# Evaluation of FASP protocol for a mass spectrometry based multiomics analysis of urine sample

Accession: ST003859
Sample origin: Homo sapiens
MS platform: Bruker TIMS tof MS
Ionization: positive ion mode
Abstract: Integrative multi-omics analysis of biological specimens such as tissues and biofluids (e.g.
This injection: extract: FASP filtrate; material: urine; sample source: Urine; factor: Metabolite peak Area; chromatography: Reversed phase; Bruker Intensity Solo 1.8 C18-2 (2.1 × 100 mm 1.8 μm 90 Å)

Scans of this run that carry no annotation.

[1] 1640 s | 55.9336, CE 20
45.9289 ... 100

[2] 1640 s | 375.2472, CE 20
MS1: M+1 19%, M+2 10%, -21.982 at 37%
52.9992 ... 10
102.9429 ... 9
143.9607 ... 3
161.8249 ... 3
175.8397 ... 3
198.0593 ... 3
199.0515 ... 3
219.7489 ... 3
221.2215 ... 3
231.1154 ... 3
255.9287 ... 3
369.0565 ... 3
370.8885 ... 3
375.2466 ... 100

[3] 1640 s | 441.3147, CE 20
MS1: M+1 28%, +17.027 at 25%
70.0522 ... 21
85.8980 ... 21
116.9593 ... 21
133.0838 ... 88
137.9852 ... 86
167.0204 ... 21
183.1972 ... 21
214.1375 ... 21
219.8071 ... 21
219.9656 ... 21
230.0366 ... 21
235.0530 ... 23
244.2179 ... 21
249.2245 ... 21
264.0993 ... 21
312.2013 ... 21
315.1708 ... 100
319.8345 ... 21
320.0959 ... 21
322.9230 ... 74
335.9446 ... 21
349.0156 ... 21
375.0044 ... 21
381.2575 ... 21
431.7061 ... 21

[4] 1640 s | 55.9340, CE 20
41.4933 ... 32
50.6815 ... 32
55.9338 ... 100

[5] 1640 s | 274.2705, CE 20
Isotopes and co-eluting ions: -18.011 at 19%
45.0333 ... 100
60.0477 ... 17
60.8984 ... 17
136.8286 ... 17
187.1797 ... 17
203.9014 ... 17
209.2688 ... 17
257.9997 ... 17

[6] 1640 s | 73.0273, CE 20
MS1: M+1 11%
47.7076 ... 100
70.5688 ... 100

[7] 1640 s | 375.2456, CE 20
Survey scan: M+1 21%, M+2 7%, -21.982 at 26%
56.9643 ... 10
61.9095 ... 2
87.8816 ... 2
88.1190 ... 2
125.8505 ... 2
133.9937 ... 2
160.0145 ... 2
193.8307 ... 2
250.8666 ... 6
257.9189 ... 2
309.7207 ... 2
310.9362 ... 2
354.7293 ... 2
373.0286 ... 2
375.2502 ... 100

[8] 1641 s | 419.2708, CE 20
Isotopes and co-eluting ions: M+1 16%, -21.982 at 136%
51.9787 ... 6
71.0847 ... 30
76.9163 ... 6
128.8302 ... 6
144.8257 ... 6
198.8342 ... 6
204.8046 ... 6
242.0594 ... 17
255.7627 ... 6
292.1850 ... 6
307.1068 ... 6
311.9403 ... 23
319.0844 ... 6
375.3575 ... 6
408.3102 ... 6
419.2719 ... 100

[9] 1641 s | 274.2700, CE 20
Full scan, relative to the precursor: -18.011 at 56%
48.0775 ... 16
70.9401 ... 72
120.9547 ... 51
132.9644 ... 100
135.0076 ... 61
140.1281 ... 16
167.8257 ... 16
185.0375 ... 100
194.1109 ... 16
230.7905 ... 16
255.2516 ... 28

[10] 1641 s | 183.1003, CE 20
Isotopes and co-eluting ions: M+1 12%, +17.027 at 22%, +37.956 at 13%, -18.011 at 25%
41.0067 ... 100
41.2769 ... 100
50.3085 ... 100
82.8404 ... 100
92.1671 ... 100
134.3688 ... 100
152.4942 ... 100
172.3124 ... 100
176.6702 ... 100

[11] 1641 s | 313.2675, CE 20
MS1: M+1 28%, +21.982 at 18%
49.9435 ... 18
69.9233 ... 18
77.9675 ... 18
153.9066 ... 18
159.0175 ... 100
192.7862 ... 18
198.1256 ... 18
205.1962 ... 18
207.0968 ... 47
241.9732 ... 18
289.9754 ... 18
305.1845 ... 18
308.8639 ... 18

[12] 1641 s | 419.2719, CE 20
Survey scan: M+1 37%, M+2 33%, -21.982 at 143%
82.9148 ... 4
129.1158 ... 4
129.9601 ... 4
156.0318 ... 19
181.0505 ... 21
184.1515 ... 4
299.3642 ... 4
305.8958 ... 11
333.1640 ... 11
347.9529 ... 15
359.1688 ... 6
377.6998 ... 4
381.2882 ... 4
419.2742 ... 100

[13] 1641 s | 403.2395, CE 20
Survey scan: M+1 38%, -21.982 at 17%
55.0531 ... 76
126.9284 ... 16
164.9165 ... 100
179.9900 ... 74
193.1006 ... 16
199.2378 ... 16
202.0384 ... 16
230.1177 ... 16
280.3413 ... 16
306.8011 ... 16
317.0438 ... 16
403.2426 ... 86

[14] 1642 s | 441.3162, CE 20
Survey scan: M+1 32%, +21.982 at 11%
43.0204 ... 22
45.0330 ... 100
73.0261 ... 14
74.8897 ... 7
102.0073 ... 7
121.0639 ... 34
133.0892 ... 7
237.7329 ... 7
248.2577 ... 7
259.2939 ... 7
271.1541 ... 30
291.2266 ... 21
300.9323 ... 16
316.1826 ... 38
317.8503 ... 7
322.9475 ... 26
360.3402 ... 7
365.1838 ... 7

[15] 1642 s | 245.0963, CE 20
42.5693 ... 50
49.7039 ... 50
55.7044 ... 50
59.2901 ... 50
71.6184 ... 50
74.9768 ... 50
109.3481 ... 50
109.7265 ... 50
131.4767 ... 100
159.3353 ... 50
173.3041 ... 50
173.4594 ... 50
175.3857 ... 50
182.7890 ... 50
213.9282 ... 50
217.5109 ... 50
225.9004 ... 50

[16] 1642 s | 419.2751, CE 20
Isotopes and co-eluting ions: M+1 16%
127.0984 ... 12
152.8516 ... 12
158.0661 ... 43
216.8716 ... 12
239.7535 ... 12
282.8880 ... 17
283.7199 ... 14
289.9968 ... 12
292.3569 ... 12
373.1501 ... 12
404.9633 ... 12
419.2719 ... 100

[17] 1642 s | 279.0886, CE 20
48.9884 ... 9
55.9336 ... 46
56.9418 ... 93
59.0495 ... 68
74.9526 ... 35
100.9657 ... 34
102.8855 ... 9
107.8935 ... 9
115.9639 ... 40
117.9335 ... 93
118.9425 ... 24
130.9783 ... 34
135.9448 ... 100
142.9795 ... 33
144.9543 ... 30
153.9515 ... 37
158.9715 ... 55
159.9808 ... 35
160.9863 ... 36
163.0869 ... 9
188.9585 ... 41
212.8927 ... 10
218.2440 ... 9
228.9747 ... 9
231.7657 ... 9
261.0686 ... 34
276.8757 ... 9
279.0848 ... 9

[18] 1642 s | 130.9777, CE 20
40.8720 ... 26
43.8400 ... 26
48.9379 ... 26
56.9665 ... 100
61.4220 ... 26
79.4861 ... 26
79.8438 ... 26
90.0011 ... 26
110.5743 ... 26

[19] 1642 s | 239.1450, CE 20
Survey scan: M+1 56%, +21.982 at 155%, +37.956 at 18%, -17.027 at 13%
45.0316 ... 100
51.9538 ... 11
70.9574 ... 73
73.0260 ... 45
116.0923 ... 11
128.9675 ... 58
151.0189 ... 11
158.9113 ... 50
191.9447 ... 11
203.8700 ... 11

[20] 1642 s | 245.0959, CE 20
49.9546 ... 16
50.9819 ... 16
63.0949 ... 16
69.0325 ... 100
83.9513 ... 16
103.0067 ... 16
116.0347 ... 16
121.8903 ... 16
123.1149 ... 16
149.9739 ... 98
197.1600 ... 16
207.0511 ... 16
232.9925 ... 16

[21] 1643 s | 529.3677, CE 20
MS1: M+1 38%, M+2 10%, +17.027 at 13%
45.0324 ... 100
46.0419 ... 8
60.0206 ... 37
91.8716 ... 8
103.1279 ... 8
113.1275 ... 8
129.1586 ... 8
131.9313 ... 8
162.0973 ... 34
169.0864 ... 8
177.1076 ... 30
178.0978 ... 8
218.2138 ... 8
224.1114 ... 54
255.7175 ... 8
299.2119 ... 8
328.1546 ... 8
370.2411 ... 8
375.8754 ... 8
379.2805 ... 32
382.2402 ... 8
410.6765 ... 8
415.6860 ... 8
453.9302 ... 8
460.1969 ... 8
478.1407 ... 8
485.3502 ... 48
489.9767 ... 29
492.5725 ... 8
493.2355 ... 8

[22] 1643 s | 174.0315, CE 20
53.1295 ... 90
53.8629 ... 90
63.4375 ... 90
103.4011 ... 90
107.4760 ... 90
110.3579 ... 100
110.9449 ... 90
130.2469 ... 90
156.9280 ... 90

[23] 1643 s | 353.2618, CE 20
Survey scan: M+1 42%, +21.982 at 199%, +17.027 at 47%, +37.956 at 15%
45.0333 ... 58
52.9394 ... 21
53.0379 ... 100
81.8876 ... 9
82.9620 ... 9
114.1026 ... 9
129.9637 ... 9
153.8442 ... 9
177.0548 ... 9
206.8747 ... 9
239.1309 ... 9
239.1476 ... 57
254.8785 ... 32
259.0212 ... 33

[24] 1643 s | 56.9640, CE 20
42.9640 ... 100
50.3353 ... 100

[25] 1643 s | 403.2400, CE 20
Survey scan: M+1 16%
70.0522 ... 16
130.0891 ... 16
152.8632 ... 16
202.1367 ... 16
250.8598 ... 16
271.2996 ... 16
277.1035 ... 100
290.8325 ... 16
342.3297 ... 16
345.2271 ... 74
384.2980 ... 71
403.2415 ... 41

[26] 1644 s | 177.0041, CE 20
45.0575 ... 12
45.9822 ... 12
52.0174 ... 100
52.9464 ... 12
56.9645 ... 51
66.0693 ... 12
102.1232 ... 12
123.0731 ... 12
150.1664 ... 12
174.8033 ... 12

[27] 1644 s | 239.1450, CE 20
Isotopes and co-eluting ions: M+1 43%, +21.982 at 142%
45.0329 ... 100
56.9405 ... 12
143.0395 ... 15

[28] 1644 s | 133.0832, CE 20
60.5897 ... 100
65.7962 ... 100
71.7009 ... 100
83.3878 ... 100
88.2917 ... 100
91.9273 ... 100
95.6211 ... 100
98.7947 ... 100
116.9576 ... 100
117.7953 ... 100

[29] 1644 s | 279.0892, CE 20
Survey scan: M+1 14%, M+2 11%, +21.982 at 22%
56.9416 ... 48
59.0484 ... 46
66.0514 ... 7
82.8833 ... 7
100.9303 ... 24
103.0721 ... 7
114.9824 ... 24
117.9326 ... 50
135.9440 ... 37
137.1378 ... 30
144.9657 ... 7
145.9625 ... 100
150.9303 ... 38
157.0244 ... 14
158.9722 ... 59
160.9866 ... 24
164.9790 ... 32
176.9816 ... 35
177.0715 ... 7
178.9718 ... 38
201.0459 ... 26
207.0526 ... 26
242.1004 ... 7
279.0898 ... 44

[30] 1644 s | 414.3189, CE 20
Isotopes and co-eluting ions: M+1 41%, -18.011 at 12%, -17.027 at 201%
43.0567 ... 34
57.0693 ... 100
158.9722 ... 25
168.1190 ... 9
209.0054 ... 27
213.2162 ... 9
221.8231 ... 36
245.2358 ... 9
271.1516 ... 51
273.2654 ... 9
282.8964 ... 43
289.9165 ... 9
332.9725 ... 9
336.3279 ... 9
338.9037 ... 27
341.2894 ... 9
345.8808 ... 9
410.0652 ... 9

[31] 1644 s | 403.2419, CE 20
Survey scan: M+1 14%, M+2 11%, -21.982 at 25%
68.9620 ... 38
103.9596 ... 38
174.2054 ... 38
184.8261 ... 38
256.2305 ... 38
263.2775 ... 38
263.7878 ... 38
290.8271 ... 42
304.3449 ... 38
393.9034 ... 38
403.2420 ... 100

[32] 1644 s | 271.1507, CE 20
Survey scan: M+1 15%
44.0254 ... 15
45.0331 ... 82
51.0155 ... 15
57.0772 ... 77
81.0310 ... 75
90.9012 ... 50
132.9022 ... 58
143.9531 ... 15
150.9334 ... 65
152.9288 ... 93
165.8987 ... 100
201.2528 ... 15
203.2018 ... 15
227.8416 ... 15
245.2506 ... 15

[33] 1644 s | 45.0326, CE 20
43.6528 ... 100

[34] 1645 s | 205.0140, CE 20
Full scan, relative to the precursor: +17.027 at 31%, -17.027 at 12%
51.0220 ... 47
55.9347 ... 44
56.9252 ... 14
90.9669 ... 14
130.9223 ... 100
132.0324 ... 14
145.0622 ... 41
152.0210 ... 14
179.9442 ... 14

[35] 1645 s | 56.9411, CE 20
40.1119 ... 100
51.5197 ... 100

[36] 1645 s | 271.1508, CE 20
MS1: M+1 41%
55.0542 ... 81
55.9331 ... 71
94.9491 ... 21
112.1367 ... 21
116.9406 ... 21
126.9957 ... 21
134.8991 ... 100
146.1584 ... 21
150.9330 ... 26
158.9546 ... 21
182.8570 ... 21
190.0853 ... 21
211.1191 ... 21
246.0241 ... 21
262.2991 ... 21

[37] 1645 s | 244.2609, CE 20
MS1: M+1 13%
40.9687 ... 56
143.1205 ... 35
155.0668 ... 44
197.9841 ... 12
208.2310 ... 12
244.2606 ... 100

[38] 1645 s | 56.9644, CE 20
53.1983 ... 28
56.9634 ... 100

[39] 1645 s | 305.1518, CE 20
50.0302 ... 12
54.0413 ... 29
100.9434 ... 12
205.9305 ... 53
209.0570 ... 34
209.8911 ... 100
210.8776 ... 51
236.9116 ... 42
254.9389 ... 12
305.1512 ... 62

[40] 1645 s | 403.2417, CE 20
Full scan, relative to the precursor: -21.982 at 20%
108.9918 ... 8
142.8352 ... 8
185.0399 ... 8
193.2010 ... 8
263.9052 ... 8
272.0482 ... 8
304.9237 ... 8
326.7667 ... 8
346.2193 ... 29
348.7631 ... 8
386.0910 ... 8
400.2455 ... 8
403.2422 ... 100
